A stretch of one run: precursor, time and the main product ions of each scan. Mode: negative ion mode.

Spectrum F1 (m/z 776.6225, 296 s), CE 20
110.9856|429,
776.6225|999

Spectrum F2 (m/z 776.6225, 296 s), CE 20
110.9857|294,
112.9915|18,
371.9279|15,
392.2506|15,
450.1859|12,
579.2864|20,
766.4944|17,
776.6203|999

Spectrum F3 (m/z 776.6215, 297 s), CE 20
110.9858|342,
767.6917|15,
776.6207|999

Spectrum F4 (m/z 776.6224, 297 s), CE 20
110.9870|315,
112.9854|17,
300.1341|15,
307.2597|26,
392.2694|29,
709.5452|35,
776.6231|999

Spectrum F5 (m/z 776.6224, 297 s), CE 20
110.9854|317,
369.8668|13,
776.6174|999

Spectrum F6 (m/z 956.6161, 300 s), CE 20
100.9343|113,
158.9750|999,
159.9636|52,
159.9771|77,
631.1789|44

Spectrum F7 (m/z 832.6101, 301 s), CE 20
113.0213|99,
119.0341|55,
179.0573|99,
355.3177|65,
380.3524|56,
585.1696|213,
616.5709|175,
617.5691|123,
634.5682|197,
772.5915|49,
796.6324|999,
797.6446|532,
798.6486|60,
832.6038|881

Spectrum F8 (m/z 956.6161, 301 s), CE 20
100.9330|187,
158.9770|999,
159.9766|122

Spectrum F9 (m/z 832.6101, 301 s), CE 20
101.0248|103,
161.0494|47,
179.0656|128,
278.2542|54,
283.2672|48,
616.5623|236,
617.5612|95,
634.5693|158,
635.5944|72,
796.6262|963,
797.5591|65,
797.6418|505,
798.6411|92,
832.6138|999

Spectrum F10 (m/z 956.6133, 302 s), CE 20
100.9292|119,
100.9353|144,
158.9751|999,
159.9733|180,
159.9819|73,
160.8921|56,
634.6126|44

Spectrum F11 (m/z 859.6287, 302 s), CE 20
213.0239|66,
279.2406|93,
280.2469|151,
281.2563|85,
296.6859|66,
307.9016|66,
311.2952|143,
332.0934|66,
443.6584|66,
464.9362|66,
475.2893|66,
523.8977|66,
604.4114|89,
642.5755|128,
749.9034|66,
798.6058|244,
798.7085|70,
799.6123|298,
816.6865|108,
824.2728|66,
859.6242|999

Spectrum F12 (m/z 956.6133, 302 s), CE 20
100.9340|113,
156.9787|52,
158.9765|999,
159.9802|86,
866.6124|62,
956.5995|48

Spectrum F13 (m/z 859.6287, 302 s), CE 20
101.0237|154,
179.0626|154,
187.1197|154,
266.2384|200,
279.2286|431,
279.2460|454,
281.2433|164,
335.3200|182,
345.2121|154,
351.3336|272,
355.3248|154,
410.3792|318,
536.3812|154,
550.3890|154,
612.7851|154,
616.5780|182,
630.1426|154,
684.4386|381,
762.5594|154,
803.7531|154,
810.6228|154,
820.5615|164,
824.5140|436,
859.6364|999

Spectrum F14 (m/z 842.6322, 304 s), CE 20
118.0831|102,
119.0351|129,
143.0385|51,
279.2369|77,
339.3285|469,
339.3519|164,
340.3303|78,
415.2180|58,
433.2499|100,
475.3233|214,
476.3245|90,
476.3478|70,
493.3216|63,
493.3449|62,
616.5625|206,
617.5653|52,
618.5536|75,
634.5795|96,
754.6209|49,
755.5652|742,
755.8228|144,
756.5497|241,
757.5820|211,
796.5757|54,
796.6354|999,
797.6165|682,
798.6140|96

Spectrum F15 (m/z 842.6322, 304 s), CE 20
101.0278|87,
152.9968|190,
267.2376|132,
278.2438|135,
279.2224|270,
279.2365|519,
280.2400|119,
281.2450|100,
309.3158|77,
339.3303|995,
340.3246|302,
475.3315|531,
476.3152|183,
476.3423|142,
477.3690|87,
495.3486|171,
616.5658|402,
617.5792|235,
618.5639|274,
755.5324|315,
755.5637|999,
756.5677|164,
757.5585|328,
785.5755|100,
796.6190|879,
797.3813|258,
797.6439|444,
798.6408|208

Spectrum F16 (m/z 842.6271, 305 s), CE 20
101.0238|177,
119.0383|124,
134.9760|150,
152.9957|380,
251.0963|104,
279.2274|327,
279.2425|141,
310.0751|84,
339.3297|999,
340.3292|305,
380.3499|77,
475.2976|275,
475.3268|306,
493.3279|179,
594.1925|93,
616.5499|338,
616.5995|80,
617.5422|73,
617.5789|80,
634.5876|393,
754.5212|115,
755.5605|687,
756.5744|382,
764.5917|84,
777.6462|66,
796.5648|115,
796.6252|701,
797.6395|141

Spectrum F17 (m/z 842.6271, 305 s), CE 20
101.0222|53,
120.0367|47,
149.0404|136,
152.9991|94,
260.0440|79,
279.2258|88,
339.3312|606,
340.3262|201,
341.3238|47,
355.3162|61,
374.8614|57,
383.3602|49,
415.2289|85,
475.3226|328,
476.3250|128,
493.3323|136,
493.3728|88,
616.5699|136,
616.9261|65,
617.5915|191,
754.5624|124,
755.5569|999,
756.5669|500,
760.6271|61,
796.6372|499,
797.6327|149,
798.6255|69,
828.9073|47

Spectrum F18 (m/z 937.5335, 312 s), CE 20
367.3607|16,
483.2224|38,
498.6926|12,
523.2020|9,
526.1928|77,
527.1763|27,
527.2110|16,
528.1949|15,
540.1978|69,
541.2080|211,
542.2078|116,
543.2069|19,
570.2089|14,
597.2419|14,
612.2162|33,
613.2317|38,
614.2506|11,
891.5186|69,
892.5168|12,
892.5807|12,
893.4972|18,
918.2216|17,
923.6117|9,
935.5214|12,
937.5351|999

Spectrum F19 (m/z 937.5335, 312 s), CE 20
495.1948|21,
526.1841|92,
527.1876|39,
537.2302|12,
540.2057|40,
541.2115|252,
542.2113|106,
543.2098|51,
612.2188|31,
612.2529|13,
613.2341|86,
614.2342|30,
891.5289|94,
892.5367|50,
892.7576|15,
893.5265|23,
894.5201|23,
937.5346|999

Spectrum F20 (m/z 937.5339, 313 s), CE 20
526.1872|65,
527.1918|36,
528.1912|8,
540.2041|27,
541.2107|193,
542.2150|91,
543.2138|37,
612.2227|34,
613.2307|29,
614.2352|15,
891.5319|62,
892.5344|45,
893.5326|25,
937.5384|999

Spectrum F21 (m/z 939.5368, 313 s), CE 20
526.1921|79,
527.1898|79,
528.1891|38,
540.2062|47,
541.2079|240,
542.2145|218,
543.2139|136,
544.2193|42,
612.2307|24,
613.2278|80,
614.2272|43,
615.2379|25,
891.5276|34,
892.5376|93,
893.5340|67,
937.5396|496,
939.5428|999

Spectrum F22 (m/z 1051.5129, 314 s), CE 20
100.9315|139,
158.9750|999,
159.9795|119,
697.1671|80,
993.4789|69,
994.4974|41,
1051.5109|183

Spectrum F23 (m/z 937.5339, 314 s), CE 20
526.1877|85,
527.1886|39,
528.1912|17,
540.2002|40,
541.2090|265,
542.2130|121,
543.2097|51,
612.2271|37,
613.2264|42,
614.2331|20,
891.5298|76,
892.5319|57,
893.5323|30,
937.5345|999

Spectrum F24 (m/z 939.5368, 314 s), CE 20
526.1852|89,
527.1910|74,
528.1844|49,
540.1982|56,
541.2095|212,
542.2108|233,
543.2106|152,
544.2128|46,
612.2230|39,
613.2316|70,
614.2297|53,
891.5342|39,
892.5332|94,
893.5319|70,
894.5438|34,
937.5356|530,
939.5364|999

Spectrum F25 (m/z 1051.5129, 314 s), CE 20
100.9325|209,
158.9744|999,
159.9751|72,
697.1529|62,
698.1670|42,
1051.5131|188

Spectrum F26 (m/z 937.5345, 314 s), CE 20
483.2046|10,
526.1884|87,
527.1891|44,
528.1899|19,
540.2021|48,
541.2098|257,
542.2132|123,
543.2133|50,
612.2225|43,
613.2311|50,
614.2310|24,
891.5297|70,
892.5320|49,
893.5381|33,
937.5355|999

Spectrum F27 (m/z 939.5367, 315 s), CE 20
526.1884|95,
527.1887|99,
528.1860|56,
540.2061|60,
541.2087|255,
542.2128|244,
543.2108|139,
544.2149|31,
612.2197|40,
613.2309|72,
614.2286|57,
615.2328|31,
891.5301|38,
892.5281|97,
893.5344|79,
894.5358|35,
937.5354|517,
939.5382|999

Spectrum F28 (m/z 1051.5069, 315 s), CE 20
100.9314|74,
156.9805|44,
158.9751|999,
159.9762|95,
697.1659|89,
698.1594|56,
993.4648|57,
1051.5148|183

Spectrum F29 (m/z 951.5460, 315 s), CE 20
470.1778|25,
484.2108|16,
526.1326|11,
526.1835|62,
526.2268|17,
527.1924|66,
529.2247|17,
536.2063|19,
538.2246|20,
539.1815|15,
540.1974|77,
541.2053|229,
542.2106|144,
543.2178|33,
555.1818|12,
563.1863|12,
612.2319|30,
613.2278|30,
613.2731|14,
614.2314|20,
615.2327|11,
637.6362|16,
891.5248|59,
892.5464|39,
893.5280|12,
951.5511|999

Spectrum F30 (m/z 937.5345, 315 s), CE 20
483.2062|10,
526.1870|82,
527.1893|42,
528.1881|17,
540.2014|49,
541.2101|229,
542.2125|119,
543.2114|49,
612.2220|44,
613.2288|43,
614.2328|25,
891.5295|64,
892.5342|53,
893.5309|28,
937.5341|999

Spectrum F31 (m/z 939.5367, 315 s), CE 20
526.1860|95,
527.1919|87,
528.1877|49,
540.2030|46,
541.2102|252,
542.2139|264,
543.2126|135,
544.2135|37,
612.2244|41,
613.2299|65,
614.2316|58,
615.2318|32,
891.5344|43,
892.5349|85,
893.5338|69,
894.5395|34,
937.5355|531,
939.5378|999

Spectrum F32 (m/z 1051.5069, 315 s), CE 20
100.9312|165,
156.9777|42,
158.9752|999,
159.0374|56,
159.9772|236,
647.1509|45,
697.1536|64,
976.4937|50,
1051.5177|209

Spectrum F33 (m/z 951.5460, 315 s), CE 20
443.4382|17,
468.1783|16,
483.2044|35,
483.3449|14,
483.4044|11,
484.2093|29,
485.2188|9,
526.1859|116,
527.1771|16,
536.2173|22,
537.1951|9,
539.2115|15,
540.2017|48,
541.2170|202,
542.2136|96,
543.1982|29,
554.2039|14,
563.2043|16,
612.2217|22,
613.2325|57,
614.2240|9,
615.2302|17,
616.2324|15,
627.2345|15,
891.5346|42,
892.5391|35,
893.5284|17,
951.5527|999

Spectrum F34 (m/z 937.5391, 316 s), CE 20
526.1888|77,
527.1910|38,
528.1924|15,
537.2124|11,
540.2038|44,
541.2122|226,
542.2132|117,
543.2115|49,
612.2263|43,
613.2304|44,
614.2318|26,
891.5317|74,
892.5350|56,
893.5323|32,
937.5355|999

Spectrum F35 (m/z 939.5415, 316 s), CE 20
526.1874|91,
527.1916|95,
528.1893|54,
540.2036|51,
541.2091|236,
542.2131|279,
543.2130|147,
544.2115|35,
612.2228|34,
613.2318|71,
614.2307|59,
615.2339|31,
891.5323|32,
892.5314|109,
893.5315|78,
894.5378|31,
937.5370|451,
939.5394|999

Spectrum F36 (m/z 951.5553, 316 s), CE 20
483.1990|34,
484.2092|9,
507.1656|11,
526.1884|85,
527.1939|66,
528.1889|19,
536.2222|14,
539.1951|13,
540.1971|79,
541.2122|232,
542.2108|124,
543.2123|48,
555.2399|11,
556.1978|18,
563.1967|12,
595.2415|9,
612.2271|60,
613.2362|59,
614.2224|18,
891.5385|98,
892.5256|43,
893.5692|18,
951.5532|999

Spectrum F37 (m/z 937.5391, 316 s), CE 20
483.2016|10,
526.1865|75,
527.1905|39,
528.1873|14,
540.2023|42,
541.2104|222,
542.2139|107,
543.2115|42,
612.2241|41,
613.2305|44,
614.2314|27,
891.5283|70,
892.5359|55,
893.5324|28,
937.5363|999

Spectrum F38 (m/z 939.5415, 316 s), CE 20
526.1872|95,
527.1896|88,
528.1885|51,
540.2022|55,
541.2101|230,
542.2127|236,
543.2123|151,
544.2134|41,
612.2259|35,
613.2284|63,
614.2320|56,
615.2332|26,
891.5301|47,
892.5337|96,
893.5336|68,
894.5406|39,
937.5352|421,
939.5384|999

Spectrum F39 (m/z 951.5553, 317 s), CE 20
469.2001|11,
483.2106|21,
526.1891|93,
527.2012|30,
528.1869|14,
537.2158|16,
539.2148|15,
540.2073|51,
541.2094|246,
541.2979|19,
542.2140|108,
542.3379|10,
543.2136|46,
543.4211|11,
555.2224|12,
563.1880|11,
612.2352|31,
613.2313|44,
615.2350|16,
891.5079|58,
891.5812|14,
892.5181|13,
893.5361|35,
951.5527|999

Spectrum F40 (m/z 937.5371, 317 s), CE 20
483.2035|9,
526.1857|81,
527.1910|39,
528.1871|17,
540.2022|52,
541.2106|233,
542.2125|112,
543.2108|49,
612.2217|44,
613.2277|46,
614.2311|23,
891.5278|72,
892.5330|54,
893.5350|32,
937.5346|999

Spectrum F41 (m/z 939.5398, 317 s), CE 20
526.1880|84,
527.1892|84,
528.1864|46,
540.2007|51,
541.2102|231,
542.2118|240,
543.2113|134,
544.2172|33,
612.2260|28,
613.2282|67,
614.2305|50,
615.2358|22,
891.5317|37,
892.5353|102,
893.5330|78,
894.5380|33,
937.5353|437,
939.5367|999

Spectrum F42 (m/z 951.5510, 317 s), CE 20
483.1870|11,
484.2027|21,
526.1774|51,
527.1726|15,
527.2007|20,
536.2103|13,
539.2055|23,
540.2024|44,
541.2070|225,
542.2125|111,
542.2602|11,
543.2151|36,
566.1796|10,
581.2115|13,
595.2127|9,
612.2203|25,
613.2355|41,
614.1965|11,
628.1904|10,
874.4534|16,
891.5318|64,
951.5488|999

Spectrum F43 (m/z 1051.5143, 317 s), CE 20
100.9308|135,
158.9756|999,
159.9752|147,
1051.5165|120

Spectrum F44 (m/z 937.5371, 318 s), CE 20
526.1853|74,
527.1885|42,
528.1877|16,
540.2015|46,
541.2094|231,
542.2134|104,
543.2118|42,
612.2251|43,
613.2299|43,
614.2313|25,
891.5317|70,
892.5312|50,
893.5369|32,
937.5353|999

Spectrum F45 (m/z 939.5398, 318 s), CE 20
526.1875|90,
527.1899|81,
528.1889|51,
540.2007|48,
541.2105|229,
542.2129|233,
543.2114|154,
544.2135|48,
612.2234|30,
613.2291|66,
614.2292|65,
615.2348|24,
891.5322|33,
892.5355|98,
893.5355|75,
894.5347|26,
937.5354|426,
939.5384|999

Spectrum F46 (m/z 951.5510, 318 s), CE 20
468.1627|32,
483.2076|15,
509.1906|8,
526.1895|82,
527.1979|50,
536.2262|9,
537.2204|14,
539.1951|15,
540.2043|59,
541.2134|157,
542.1566|12,
542.2132|84,
543.2066|26,
554.2081|8,
555.2125|12,
563.1889|7,
569.1971|15,
588.1649|8,
612.2195|18,
613.2329|79,
614.2167|7,
675.6071|8,
849.4899|9,
891.5261|42,
892.5421|20,
893.5384|16,
939.9695|11,
951.5488|999

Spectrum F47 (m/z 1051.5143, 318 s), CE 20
100.9336|132,
156.9803|59,
158.9751|999,
159.9760|70,
697.1737|67,
698.1681|41,
993.4745|48,
1051.5114|208

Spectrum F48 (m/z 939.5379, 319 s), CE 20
526.1907|92,
527.1906|80,
528.1898|38,
540.2030|57,
541.2097|240,
542.2135|236,
543.2117|142,
544.2118|42,
612.2278|34,
613.2242|70,
614.2323|57,
615.2296|29,
891.5267|41,
892.5353|89,
893.5341|70,
894.5399|29,
937.5372|545,
939.5385|999

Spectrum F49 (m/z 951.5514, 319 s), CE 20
467.3981|10,
469.1926|7,
482.2118|8,
483.1972|8,
484.1895|7,
525.1429|7,
526.1799|73,
527.1967|24,
528.1784|8,
539.2136|10,
540.1983|18,
541.2079|142,
542.2105|91,
543.1949|18,
543.2353|9,
612.2347|37,
613.2178|34,
614.2388|40,
628.2082|7,
877.4906|9,
879.8910|8,
882.8721|9,
891.4701|13,
891.5368|37,
892.5213|61,
893.5175|21,
905.7795|22,
951.5475|999

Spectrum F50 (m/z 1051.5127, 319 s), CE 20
100.9323|138,
158.9754|999,
159.9779|124,
697.1628|52,
1051.5171|233

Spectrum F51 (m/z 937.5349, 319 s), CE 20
483.2005|11,
526.1890|69,
527.1895|36,
528.1849|19,
540.2035|38,
541.2098|230,
542.2128|99,
543.2134|47,
612.2244|42,
613.2308|39,
614.2338|22,
891.5302|73,
892.5344|52,
893.5325|30,
937.5346|999

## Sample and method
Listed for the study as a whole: Arabidopsis thaliana, Oryza sativa, Solanum melongena, blank sample
Instrument: Waters XEVO-G2QTOF
Data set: A lipidome atlas in MS-DIAL 4 (Plants study)
